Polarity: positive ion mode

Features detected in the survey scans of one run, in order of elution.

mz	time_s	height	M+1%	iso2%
102.014	539	1.2e1	-	-
139.984	539	1.9e1	-	-
111.981	540	2.8e1	-	-
100.014	540	8.1e0	-	-
137.966	540	6.1e0	-	-
182.974	542	1.4e1	-	-
112.515	542	1.4e1	-	-
111.518	543	1.5e1	-	-
111.984	544	2.2e1	-	-
115.968	544	1.8e1	-	-
386.174	544	1.1e1	-	-
165.987	544	7.1e0	-	-
488.105	545	1.3e1	-	-
140.995	545	1.2e1	-	-
485.269	545	6.1e0	-	-
489.096	546	2.2e1	-	-
221.053	546	9.1e0	-	-
475.250	546	3.8e1	-	-
795.324	546	3.3e1	-	-
129.057	546	1.4e1	-	-
102.094	546	1.1e1	-	-
385.157	546	6.1e0	-	-
153.979	546	6.1e0	-	-
425.134	547	4.7e1	33	-
159.965	547	1.4e1	-	-
321.037	547	1.2e1	-	-
112.518	547	8.1e0	-	-
149.954	547	5.1e0	-	-
366.047	547	2.9e1	-	-
147.065	547	1.7e1	-	-
446.239	547	6.1e0	-	-
281.106	548	3.7e1	-	-
405.216	548	3.7e1	-	-
158.005	548	2.2e1	-	-
169.979	548	1.8e1	-	-
268.131	548	1.4e1	-	-
241.891	548	1.3e1	-	-
130.011	548	2.2e1	-	-
106.074	548	1.4e1	-	-
114.970	548	9.0e0	-	-
487.106	549	3.4e1	-	-
129.052	549	1.2e1	-	-
370.166	549	1.1e1	-	-
114.973	549	1.1e1	-	-
115.967	549	2.4e1	-	-
321.043	549	1.2e1	-	-
102.090	549	5.8e0	-	-
119.050	551	1.2e1	-	-
130.007	552	1.8e1	-	-
116.981	553	5.1e0	-	-
147.973	553	6.1e0	-	-
153.996	554	5.2e0	-	-
275.882	554	5.1e0	-	-
182.195	554	6.1e0	-	-
204.972	554	5.1e0	-	-
241.881	555	1.5e1	-	-
113.014	555	1.0e1	-	-
153.974	555	5.1e0	-	-
141.960	555	4.6e1	-	-
101.068	555	5.9e0	-	-
154.987	556	1.7e1	-	-
262.148	556	9.1e0	-	-
313.262	556	7.1e0	-	-
182.960	557	1.0e1	-	-
102.017	557	9.4e0	-	-
110.523	558	6.1e0	-	-
125.975	558	6.1e0	-	-
112.516	558	1.3e1	-	-
140.960	559	1.0e1	-	-
169.978	559	2.0e1	-	-
184.988	561	1.7e1	-	-
241.891	561	1.5e1	-	-
159.968	561	1.3e1	-	-
145.960	561	7.5e0	-	-
158.008	562	2.7e1	-	-
138.976	562	8.1e0	-	-
149.959	562	8.0e0	-	-
129.955	562	6.1e0	-	-
126.959	563	8.4e0	-	-
171.994	563	1.2e1	-	-
114.967	563	9.1e0	-	-
156.962	564	1.4e1	-	-
139.986	565	2.0e1	-	-
143.963	565	1.7e1	-	-
140.997	565	1.4e1	-	-
113.015	565	1.1e1	-	-
112.512	565	9.3e0	-	-
101.070	565	8.1e0	-	-
112.961	566	1.4e1	-	-
102.012	568	1.2e1	-	-
114.973	568	1.1e1	-	-
241.879	568	2.1e1	-	-
158.003	569	2.6e1	-	-
143.962	569	1.7e1	-	-
124.956	569	6.1e0	-	-
153.978	569	1.0e1	-	-
110.019	570	3.4e1	-	-
154.991	570	2.3e1	-	-
125.968	570	7.5e0	-	-
100.011	570	7.1e0	-	-
113.012	570	1.4e1	-	-
130.009	571	1.9e1	-	-
156.969	571	1.2e1	-	-
145.929	572	1.5e1	-	-
117.953	572	1.5e1	-	-
112.520	572	1.0e1	-	-
391.278	573	6.1e0	-	-
282.909	573	5.1e0	-	-
101.073	573	6.1e0	-	-
171.992	574	1.6e1	-	-
144.981	575	8.1e0	-	-
199.991	575	1.1e1	-	-
143.001	576	7.1e0	-	-
176.977	576	6.1e0	-	-
111.521	576	2.1e1	-	-
101.005	576	7.1e0	-	-
115.964	577	2.2e1	-	-
112.963	577	1.5e1	-	-
112.515	577	1.1e1	-	-
114.973	577	1.0e1	-	-
139.994	578	2.2e1	-	-
169.982	578	1.7e1	-	-
102.091	578	5.1e0	-	-
169.971	580	1.3e1	-	-
100.009	581	1.1e1	-	-
110.521	582	9.2e0	-	-
117.959	582	1.1e1	-	-
115.963	583	2.3e1	-	-
155.986	583	7.0e0	-	-
156.965	584	6.4e0	-	-
130.009	584	1.6e1	-	-
156.991	584	1.0e1	-	-
147.964	585	5.8e0	-	-
140.998	586	1.2e1	-	-
101.076	586	6.0e0	-	-
128.950	587	4.7e1	-	-
158.004	587	2.7e1	-	-
111.983	587	2.7e1	-	-
115.967	587	2.3e1	-	-
241.887	587	2.1e1	-	-
110.016	588	2.8e1	-	-
112.520	588	1.3e1	-	-
169.981	589	1.6e1	-	-
165.989	589	7.1e0	-	-
111.518	589	1.9e1	-	-
114.972	589	1.0e1	-	-
140.990	589	7.1e0	-	-
208.947	589	7.1e0	-	-
101.509	590	5.8e0	-	-
110.019	591	3.8e1	-	-
110.519	591	8.1e0	-	-
184.988	591	2.9e1	-	-
154.985	591	2.5e1	-	-
163.987	591	6.1e0	-	-
129.956	591	6.1e0	-	-
126.960	593	7.1e0	-	-
130.008	593	1.7e1	-	-
117.964	594	1.1e1	-	-
258.889	594	9.1e0	-	-
119.957	594	5.1e0	-	-
241.887	594	1.8e1	-	-
143.959	595	1.7e1	-	-
184.087	595	6.1e0	-	-
169.974	595	1.2e1	-	-
171.149	595	7.1e0	-	-
116.979	595	5.1e0	-	-
114.015	596	6.4e0	-	-
153.983	597	1.2e1	-	-
159.964	598	1.2e1	-	-
130.008	598	1.1e1	-	-
165.989	598	8.2e0	-	-
101.509	598	8.1e0	-	-
114.970	599	1.1e1	-	-
169.979	600	1.8e1	-	-
126.956	600	9.1e0	-	-
143.037	600	7.1e0	-	-
186.956	600	4.4e1	-	-
125.968	600	8.1e0	-	-
154.997	601	1.4e1	-	-
139.025	601	6.1e0	-	-
115.967	601	2.8e1	-	-
112.514	601	1.1e1	-	-
100.011	601	1.0e1	-	-
258.892	601	9.1e0	-	-
223.987	601	6.7e0	-	-
101.073	602	9.1e0	-	-
111.985	603	1.9e1	-	-
117.935	603	7.1e0	-	-
101.067	604	1.0e1	-	-
186.959	604	4.5e1	-	-
416.209	604	2.1e1	-	-
241.886	604	2.0e1	-	-
511.311	604	9.1e0	-	-
460.270	605	3.9e1	-	-
182.980	605	2.0e1	-	-
184.984	606	2.0e1	-	-
159.968	606	1.5e1	-	-
111.985	606	2.2e1	-	-
169.980	606	1.8e1	-	-
145.934	607	1.6e1	-	-
242.889	607	1.1e1	-	-
446.249	607	2.2e1	-	-
131.976	608	6.1e0	-	-
102.015	608	8.6e0	-	-
158.002	609	2.6e1	-	-
153.130	609	5.1e0	-	-
117.959	609	1.2e1	-	-
115.965	610	2.4e1	-	-
112.963	610	1.3e1	-	-
112.519	610	1.5e1	-	-
130.007	610	1.4e1	-	-
149.018	611	8.1e0	-	-
157.036	611	6.1e0	-	-
141.957	612	3.5e1	-	-
140.993	612	9.6e0	-	-
111.115	613	8.1e0	-	-
139.991	614	3.0e1	-	-
111.981	614	2.0e1	-	-
124.962	614	5.1e0	-	-
110.519	614	7.1e0	-	-
277.220	615	7.1e0	-	-
186.953	616	3.5e1	-	-
121.102	616	8.1e0	-	-
184.987	617	2.3e1	-	-
253.223	617	5.2e0	-	-
112.518	617	1.1e1	-	-
479.277	618	7.6e0	-	-
110.016	618	3.3e1	-	-
660.370	618	2.9e1	-	-
701.342	618	2.4e1	-	-
678.383	618	1.7e1	-	-
117.959	618	1.2e1	-	-
575.287	618	7.1e0	-	-
360.310	619	4.2e1	-	-
366.149	619	3.4e1	-	-
705.335	619	1.4e1	-	-
368.641	619	1.1e1	-	-
135.118	620	2.8e1	-	-
368.145	620	2.8e1	-	-
515.326	620	1.7e1	-	-
102.014	620	1.3e1	-	-
365.649	620	7.1e0	-	-
169.982	620	1.6e1	-	-
109.101	620	6.3e0	-	-
498.319	621	2.0e1	-	-
113.016	621	1.5e1	-	-
114.968	621	1.2e1	-	-
243.883	621	8.8e0	-	-
169.973	621	1.2e1	-	-
139.993	622	2.7e1	-	-
112.958	622	1.2e1	-	-
100.013	622	9.1e0	-	-
616.294	622	5.3e0	-	-
417.244	622	6.1e0	-	-
186.958	623	4.9e1	-	-
404.334	623	3.5e1	-	-
154.988	623	2.8e1	-	-
141.963	624	4.9e1	-	-
128.952	624	4.9e1	-	-
199.987	624	6.1e0	-	-
130.007	624	1.4e1	-	-
184.984	625	2.5e1	-	-
140.998	625	1.5e1	-	-
101.069	625	1.0e1	-	-
223.980	625	7.1e0	-	-
158.007	625	2.4e1	-	-
236.940	626	7.1e0	-	-
139.987	626	3.1e1	-	-
204.975	626	6.1e0	-	-
102.087	626	5.1e0	-	-
159.959	627	1.1e1	-	-
117.958	628	1.7e1	-	-
171.992	628	1.1e1	-	-
101.074	628	9.1e0	-	-
259.898	629	7.1e0	-	-
143.963	630	2.6e1	-	-
169.974	630	9.1e0	-	-
241.887	630	1.5e1	-	-
412.204	630	1.1e1	-	-
137.987	631	7.5e0	-	-
141.959	631	4.0e1	-	-
112.959	631	1.1e1	-	-
415.213	632	7.1e0	-	-
139.992	632	2.8e1	-	-
492.264	632	2.2e1	-	-
114.972	632	7.1e0	-	-
144.980	633	6.1e0	-	-
113.017	633	1.2e1	-	-
303.886	633	7.3e0	-	-
223.985	634	7.7e0	-	-
115.964	634	2.6e1	-	-
733.305	634	1.5e1	-	-
497.307	635	2.5e1	-	-
261.221	635	4.5e1	-	-
515.325	635	2.7e1	-	-
130.969	636	3.9e1	-	-
111.519	636	2.2e1	-	-
130.008	636	1.4e1	-	-
731.294	636	4.3e1	-	-
595.289	636	1.6e1	-	-
498.308	636	9.1e0	-	-
111.981	637	2.1e1	-	-
113.015	637	1.4e1	-	-
186.959	637	4.1e1	-	-
716.321	637	5.1e0	-	-
141.961	638	4.4e1	-	-
112.518	638	1.2e1	-	-
258.884	638	1.1e1	-	-
101.070	638	1.1e1	-	-
143.960	639	2.1e1	-	-
468.313	639	1.6e1	-	-
169.975	639	1.6e1	-	-
184.984	640	2.4e1	-	-
130.006	641	1.6e1	-	-
144.977	641	8.7e0	-	-
100.509	642	3.3e1	-	-
159.969	642	1.2e1	-	-
275.202	642	1.4e1	-	-
304.286	642	1.1e1	-	-
145.924	642	1.1e1	-	-
102.013	642	9.1e0	-	-
140.994	643	1.2e1	-	-
139.991	643	3.0e1	-	-
113.018	643	1.4e1	-	-
286.626	643	1.1e1	-	-
492.274	644	2.2e1	-	-
171.995	644	8.8e0	-	-
287.620	644	6.1e0	-	-
139.986	644	3.4e1	-	-
182.193	644	7.1e0	-	-
182.973	645	2.9e1	-	-
145.960	645	1.0e1	-	-
142.993	645	7.2e0	-	-
184.980	645	2.2e1	-	-
102.023	646	1.1e1	-	-
145.933	647	1.1e1	-	-
124.956	647	6.1e0	-	-
139.027	647	6.7e0	-	-
112.963	648	1.3e1	-	-
143.046	649	7.1e0	-	-
476.279	650	5.1e0	-	-
169.977	650	1.2e1	-	-
100.011	650	1.0e1	-	-
101.010	650	8.8e0	-	-
417.243	650	6.1e0	-	-
241.882	651	1.8e1	-	-
159.965	651	9.1e0	-	-
171.991	651	6.9e0	-	-
112.516	652	1.3e1	-	-
242.889	652	9.1e0	-	-
102.097	652	5.1e0	-	-
130.011	654	1.7e1	-	-
112.518	654	1.5e1	-	-
158.003	655	3.2e1	-	-
140.962	655	9.5e0	-	-
154.994	656	1.5e1	-	-
156.987	656	1.1e1	-	-
531.414	656	6.1e0	-	-
114.957	656	5.5e0	-	-
139.989	656	4.1e1	-	-
143.957	656	1.9e1	-	-
143.962	657	1.5e1	-	-
111.520	657	2.5e1	-	-
141.001	658	1.6e1	-	-
199.983	658	8.1e0	-	-
278.221	659	4.6e1	-	-
186.963	659	3.7e1	-	-
140.995	659	1.3e1	-	-
348.144	659	9.1e0	-	-
124.958	659	7.1e0	-	-
112.960	659	1.3e1	-	-
101.069	659	1.1e1	-	-
158.003	660	2.4e1	-	-
154.990	660	1.9e1	-	-
138.976	660	7.7e0	-	-
577.278	661	1.4e1	-	-
140.956	661	8.1e0	-	-
102.017	662	8.5e0	-	-
111.982	664	1.5e1	-	-
792.456	664	7.1e0	-	-
153.975	665	1.0e1	-	-
186.955	665	3.6e1	-	-
165.991	666	1.1e1	-	-
236.945	666	7.1e0	-	-
169.979	666	1.5e1	-	-
282.905	667	6.1e0	-	-
482.329	667	6.1e0	-	-
154.994	667	1.4e1	-	-
144.992	667	7.1e0	-	-
101.075	667	7.0e0	-	-
558.167	668	2.6e1	-	-
775.465	668	7.1e0	-	-
145.932	668	6.7e0	-	-
138.989	668	6.1e0	-	-
559.161	668	2.5e1	-	-
101.969	668	5.1e0	-	-
559.171	669	1.8e1	-	-
307.192	669	8.1e0	-	-
417.234	669	6.1e0	-	-
143.959	669	2.4e1	-	-
